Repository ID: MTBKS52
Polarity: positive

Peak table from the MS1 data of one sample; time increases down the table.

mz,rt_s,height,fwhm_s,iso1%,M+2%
171.993,596,1.8e1,5,-,-
184.987,597,1.8e1,9,-,-
141.966,597,6.0e1,8,-,-
182.977,598,2.5e1,4,-,-
169.981,598,1.4e1,8,-,-
154.992,599,2.0e1,14,-,-
446.257,601,3.4e1,7,-,-
415.215,601,4.6e1,7,-,-
140.993,601,1.7e1,3,-,-
139.988,602,3.1e1,3,-,-
141.987,603,1.4e1,5,-,-
437.199,604,2.4e1,6,-,-
447.257,604,1.3e1,8,-,-
184.992,605,2.0e1,4,-,-
318.305,606,3.0e1,4,-,-
159.966,606,1.4e1,8,-,-
415.211,606,5.3e1,7,-,-
100.014,607,1.5e1,4,-,-
460.269,609,4.6e1,13,-,-
446.256,609,4.0e1,5,23,-
437.197,610,3.3e1,5,-,-
141.961,611,4.5e1,14,-,-
111.985,611,2.7e1,22,-,-
186.959,611,4.4e1,6,-,-
154.988,611,2.0e1,4,-,-
461.270,611,1.7e1,6,-,-
191.180,611,1.6e1,5,-,-
169.979,613,1.5e1,5,-,-
360.310,613,3.8e1,9,-,-
111.521,613,2.0e1,10,-,-
346.298,614,6.4e1,14,-,-
731.289,614,5.6e1,6,-,-
660.368,614,3.8e1,3,-,-
368.143,614,3.3e1,4,-,-
733.299,614,1.6e1,4,-,-
338.245,615,3.1e1,9,-,-
111.980,615,1.7e1,6,-,-
346.292,616,5.8e1,9,-,-
366.145,616,4.8e1,14,-,-
677.370,616,2.7e1,5,-,-
1032.531,616,2.0e1,3,80,-
158.000,617,1.4e1,5,-,-
704.337,618,2.4e1,3,-,-
141.967,619,4.4e1,14,-,-
184.987,619,2.7e1,15,-,-
191.180,619,1.5e1,7,-,-
368.647,620,2.5e1,4,-,-
702.351,620,1.8e1,3,-,-
660.367,621,6.5e1,9,-,-
261.224,621,6.5e1,14,27,-
677.381,621,3.4e1,9,62,-
571.247,621,3.3e1,13,-,-
704.831,621,2.6e1,7,-,-
404.338,622,5.8e1,11,-,-
695.401,622,5.3e1,11,-,-
366.145,622,4.8e1,14,-,-
130.968,622,4.4e1,12,-,-
707.323,622,1.4e1,5,-,-
477.283,622,5.5e1,4,-,-
705.834,622,2.5e1,5,96,-
661.367,622,1.7e1,5,-,-
705.826,623,2.4e1,15,-,-
568.229,623,1.4e1,4,-,-
732.289,623,2.6e1,12,-,-
734.281,623,1.5e1,5,-,-
498.312,624,4.3e1,10,-,-
186.965,624,3.4e1,3,-,-
368.148,624,4.8e1,12,-,-
243.213,624,2.3e1,10,-,-
695.412,625,5.3e1,4,-,-
367.647,625,3.1e1,15,-,-
733.312,625,2.2e1,3,-,-
366.649,625,1.8e1,15,-,-
477.277,625,4.3e1,8,28,-
701.355,626,4.6e1,14,-,-
704.325,626,2.8e1,7,-,-
540.304,626,2.5e1,3,-,-
368.651,626,2.0e1,3,-,-
568.239,626,1.5e1,5,-,-
569.248,626,2.3e1,4,-,-
573.251,626,1.4e1,7,-,-
540.311,628,2.5e1,6,-,-
113.015,628,1.3e1,11,-,-
382.260,628,1.9e1,4,-,-
145.942,629,1.5e1,2,-,-
111.521,629,2.1e1,14,-,-
143.959,629,1.7e1,11,-,-
452.238,630,2.4e1,9,-,-
733.296,630,2.2e1,4,-,-
286.119,630,1.7e1,4,-,-
243.209,631,2.0e1,3,-,-
701.356,631,4.9e1,4,-,-
569.237,631,1.5e1,3,-,-
617.268,632,3.0e1,5,-,-
336.268,632,2.8e1,7,-,-
577.283,632,1.7e1,6,-,-
139.989,633,3.9e1,20,-,-
115.965,634,2.0e1,23,-,-
111.985,634,1.9e1,10,-,-
521.280,635,6.1e1,5,-,-
540.305,635,2.9e1,15,-,-
492.276,635,3.8e1,7,-,-
704.323,637,3.5e1,4,-,-
184.982,637,2.1e1,4,-,-
733.297,637,2.9e1,9,-,-
677.384,637,2.0e1,4,-,-
497.314,638,4.9e1,11,-,-
705.334,638,4.7e1,8,-,-
515.321,638,3.4e1,6,-,-
704.335,638,3.1e1,8,-,-
702.364,638,2.2e1,6,-,-
141.963,638,4.6e1,20,-,-
593.256,638,1.4e1,3,-,-
111.986,639,1.5e1,2,-,-
696.404,639,2.3e1,7,-,-
286.124,639,2.0e1,5,-,-
358.153,639,1.7e1,4,-,-
706.847,639,1.4e1,3,-,-
677.372,640,1.6e1,5,-,-
595.291,640,3.3e1,12,-,-
702.352,640,2.1e1,5,-,-
633.273,640,1.6e1,4,-,-
336.264,641,2.9e1,5,-,-
569.252,641,1.7e1,6,-,-
660.364,641,1.5e1,4,-,-
659.368,641,3.9e1,6,-,-
368.148,641,2.8e1,7,39,-
243.211,641,2.0e1,5,-,-
705.828,641,2.0e1,5,117,-
286.118,641,1.7e1,5,-,-
309.203,641,1.7e1,3,-,-
1152.640,642,1.8e1,4,-,-
596.293,642,1.5e1,3,-,-
458.275,642,1.8e1,4,-,-
154.988,642,1.7e1,4,-,-
468.315,643,2.2e1,10,-,-
186.959,643,3.2e1,5,-,-
468.308,644,2.0e1,6,-,-
112.518,644,1.8e1,6,-,-
115.966,645,2.3e1,6,-,-
478.280,645,2.3e1,8,-,-
540.312,645,3.7e1,5,-,-
492.272,646,4.4e1,10,-,-
130.968,646,3.1e1,15,-,-
452.249,646,2.8e1,4,-,-
111.984,646,2.1e1,8,-,-
469.146,647,1.3e1,8,-,-
412.209,647,1.7e1,9,-,-
154.992,649,2.2e1,6,-,-
540.311,649,2.7e1,3,-,-
241.888,650,1.5e1,11,-,-
115.969,650,1.9e1,5,-,-
1046.534,651,1.5e1,4,-,-
139.992,651,4.1e1,10,-,-
143.960,651,2.0e1,10,-,-
113.016,652,1.6e1,20,-,-
130.971,654,2.5e1,4,-,-
521.273,655,2.0e1,5,-,-
140.998,657,1.7e1,5,-,-
117.962,658,1.5e1,5,-,-
184.990,659,2.5e1,4,-,-
143.963,659,2.4e1,18,-,-
130.968,659,2.3e1,6,-,-
113.965,659,5.1e1,41,-,-
157.998,660,1.4e1,3,-,-
186.961,660,2.9e1,5,-,-
141.967,661,5.7e1,6,-,-
1016.538,661,2.7e1,6,-,-
241.887,661,1.4e1,7,-,-
259.206,662,2.0e1,3,-,-
140.998,662,1.5e1,5,-,-
141.960,662,4.6e1,13,-,-
577.279,662,3.9e1,15,46,-
595.293,662,1.9e1,8,37,-
112.519,663,1.5e1,5,-,-
111.985,663,1.4e1,4,-,-
110.019,664,3.3e1,38,-,-
115.968,664,3.1e1,10,-,-
559.183,664,2.0e1,5,-,-
506.257,664,1.8e1,2,-,-
494.319,664,1.8e1,4,-,-
158.004,664,1.5e1,5,-,-
335.252,664,2.2e1,7,-,-
259.211,666,1.7e1,5,-,-
100.509,667,3.0e1,48,-,-
335.258,667,1.9e1,6,-,-
117.958,667,1.5e1,3,-,-
184.989,668,2.5e1,6,-,-
494.328,668,2.6e1,8,-,-
291.198,668,2.1e1,6,-,-
130.968,669,2.7e1,18,-,-
701.366,670,3.0e1,7,-,-
186.962,671,3.4e1,6,-,-
561.172,671,2.3e1,14,-,-
983.543,671,1.4e1,5,-,-
469.134,671,1.4e1,7,-,-
528.243,671,3.6e1,9,-,-
982.552,671,3.2e1,7,-,-
488.253,671,2.9e1,7,-,-
469.239,672,4.5e1,10,-,-
500.272,672,2.2e1,3,-,-
240.104,672,1.7e1,4,-,-
581.279,672,1.9e1,5,-,-
112.517,673,1.8e1,18,-,-
467.134,673,1.7e1,5,-,-
287.625,673,1.6e1,5,-,-
453.249,673,1.5e1,4,-,-
633.194,674,4.5e1,4,-,-
623.255,674,1.4e1,5,-,-
500.281,675,2.7e1,6,-,-
111.985,675,1.4e1,10,-,-
534.219,676,1.7e1,8,-,-
634.200,676,1.7e1,8,-,-
338.274,677,3.7e1,4,-,-
636.208,677,2.0e1,4,-,-
287.130,677,1.5e1,7,-,-
532.356,677,2.3e1,3,-,-
453.242,677,1.5e1,4,-,-
622.268,677,1.3e1,4,-,-
452.247,678,3.8e1,7,-,-
335.258,678,3.2e1,6,-,-
143.964,678,2.7e1,4,-,-
140.992,678,1.4e1,4,-,-
337.163,678,1.4e1,3,-,-
601.260,678,4.1e1,6,-,-
186.963,678,3.1e1,5,-,-
288.631,678,2.0e1,7,-,-
498.306,678,1.9e1,4,-,-
578.215,678,1.6e1,3,-,-
335.168,678,1.5e1,5,-,-
452.240,679,5.7e1,8,-,-
497.312,679,4.9e1,6,-,-
412.212,679,3.7e1,12,-,-
141.959,679,3.6e1,4,-,-
523.865,679,1.4e1,3,-,-
561.278,679,5.2e1,4,-,-
113.017,679,1.4e1,19,-,-
602.268,680,2.3e1,4,-,-
581.290,680,2.8e1,6,-,-
619.249,680,2.6e1,4,-,-
240.102,680,2.4e1,7,-,-
561.269,681,5.1e1,9,-,-
635.201,682,6.4e1,8,-,-
601.269,682,5.3e1,7,-,-
263.235,682,1.9e1,6,-,-
701.372,682,2.9e1,5,-,-
636.214,683,2.8e1,7,-,-
1056.618,683,2.3e1,2,58,-
511.256,683,2.0e1,4,-,-
634.206,683,1.9e1,6,-,-
261.222,683,5.1e1,16,-,-
560.377,683,2.5e1,5,-,-
355.284,683,1.8e1,4,-,-
243.213,683,1.5e1,6,-,-
406.184,683,1.5e1,7,-,-
241.195,683,1.4e1,4,-,-
581.281,684,2.7e1,5,-,-
1051.606,684,2.3e1,3,-,-
559.178,684,1.8e1,4,-,-
460.286,684,3.5e1,4,-,-
482.319,684,3.5e1,10,-,-
530.247,684,1.9e1,4,-,-
1011.524,684,1.5e1,3,-,-
480.306,685,5.8e1,6,-,-
229.050,685,2.1e1,13,-,-
983.562,685,1.5e1,4,-,-
498.311,686,2.7e1,3,-,-
336.261,687,5.4e1,7,-,-
186.954,687,1.8e1,7,-,-
140.994,688,1.6e1,5,-,-
130.970,688,2.3e1,16,-,-
544.270,688,2.2e1,6,-,-
702.373,688,1.9e1,4,-,-
508.274,688,1.8e1,6,-,-
392.184,688,1.7e1,6,-,-
155.007,689,1.9e1,5,-,-
469.129,689,1.9e1,5,-,-
577.221,689,1.5e1,4,-,-
576.236,689,1.4e1,7,-,-
524.289,689,3.3e1,3,-,-
601.268,689,1.8e1,6,-,-
412.206,690,3.9e1,5,-,-
470.244,690,3.4e1,4,-,-
559.182,690,2.4e1,4,-,-
467.120,690,1.9e1,4,-,-
275.202,690,2.5e1,11,-,-
1024.591,690,2.1e1,4,-,-
165.990,690,1.6e1,6,-,-
955.586,690,1.6e1,7,-,-
460.289,691,4.9e1,4,32,-
334.247,691,4.3e1,10,-,-
984.547,691,3.5e1,7,-,-
110.019,691,2.6e1,28,-,-
1011.538,691,1.8e1,3,-,-
410.194,691,1.6e1,4,-,-
531.259,691,1.4e1,3,-,-
413.212,691,1.7e1,7,-,-
460.279,692,4.5e1,10,-,-
471.249,692,4.4e1,4,-,-
546.361,692,3.8e1,4,-,-
982.540,692,4.6e1,8,86,-
500.275,692,3.5e1,13,-,-
985.564,692,2.9e1,7,-,-
315.195,692,1.4e1,5,-,-
240.101,692,1.4e1,6,-,-
241.195,692,1.3e1,8,-,-
489.265,693,4.7e1,10,-,-
1051.612,693,4.6e1,10,56,-
511.242,693,2.9e1,4,-,-
1026.591,693,2.0e1,4,-,-
241.202,693,1.6e1,5,-,-
1056.645,693,5.1e1,4,-,-
563.198,693,2.5e1,5,-,-
530.258,693,2.2e1,4,-,-
288.629,693,2.1e1,8,37,-
553.272,693,1.9e1,6,-,-
431.196,693,1.5e1,6,-,-
1056.624,694,4.6e1,7,80,-
561.185,694,3.9e1,11,-,-
560.381,694,3.5e1,9,-,-
287.630,694,3.1e1,14,-,-
1009.494,694,1.9e1,6,-,-
558.169,694,3.9e1,8,-,-
259.206,694,3.4e1,7,-,-
568.226,694,2.7e1,8,-,-
1024.575,694,1.8e1,5,-,-
443.184,694,1.3e1,4,-,-
470.237,695,5.1e1,8,-,-
528.243,695,3.6e1,4,-,-
186.964,695,2.6e1,5,-,-
507.268,695,6.4e1,12,-,-
452.237,695,5.1e1,7,37,-
992.595,695,2.4e1,7,-,-
501.277,695,2.3e1,7,-,-
524.747,695,1.5e1,6,-,-
337.169,695,1.5e1,4,-,-
115.966,696,2.5e1,4,-,-
143.960,696,2.2e1,12,-,-
560.188,696,2.0e1,7,-,-
287.126,696,1.7e1,11,-,-
569.228,696,2.0e1,5,-,-
637.214,696,1.9e1,6,-,-
128.954,697,2.2e1,10,-,-
576.253,697,1.6e1,4,-,-
575.254,697,1.4e1,5,-,-
571.247,697,2.4e1,5,-,-
545.782,697,1.8e1,5,-,-
288.131,697,1.4e1,5,-,-
619.277,698,4.8e1,10,-,-
412.213,698,4.4e1,9,-,-
544.787,698,1.4e1,6,-,-
532.351,698,5.4e1,15,-,-
651.216,698,1.5e1,5,-,-
355.278,699,1.8e1,7,-,-
596.316,699,1.6e1,4,-,-
568.233,699,3.2e1,4,-,-
184.990,699,3.0e1,3,-,-
279.232,699,2.5e1,4,-,-
573.232,699,1.4e1,2,-,-
633.200,700,3.0e1,9,-,-
636.209,700,1.6e1,7,-,-
544.272,700,1.9e1,5,-,-
101.072,701,1.5e1,4,-,-
141.987,701,1.6e1,9,-,-
532.345,702,4.6e1,4,-,-
543.273,702,2.8e1,4,-,-
598.310,702,2.2e1,8,-,-
653.221,703,1.7e1,7,-,-
141.960,704,4.3e1,11,-,-
139.991,704,3.9e1,21,-,-
112.519,704,1.6e1,21,-,-
619.288,705,4.7e1,9,-,-
650.227,705,1.5e1,4,-,-
143.963,705,3.1e1,12,-,-
158.963,707,5.8e1,44,-,-
113.965,707,4.7e1,120,-,-
280.233,707,2.4e1,7,-,-
155.000,707,1.4e1,5,-,-
130.969,707,2.0e1,34,-,-
140.996,708,2.0e1,12,-,-
241.892,711,1.5e1,5,-,-
454.297,712,4.4e1,7,-,-
529.246,712,3.0e1,6,-,-
261.227,712,2.1e1,4,-,-
523.281,713,5.1e1,4,-,-
454.292,714,5.1e1,8,-,-
141.961,714,4.7e1,28,-,-
336.265,715,3.6e1,3,-,-
415.225,715,2.1e1,5,-,-
139.988,715,4.7e1,17,-,-
115.969,715,2.5e1,10,-,-
145.954,715,1.5e1,6,-,-
261.223,716,2.6e1,5,-,-
241.889,716,1.6e1,10,-,-
223.989,717,1.8e1,6,-,-
184.987,717,3.4e1,13,-,-
529.255,718,3.3e1,13,-,-
507.268,719,3.8e1,6,-,-
434.237,719,2.3e1,4,-,-
455.218,719,3.4e1,11,-,-
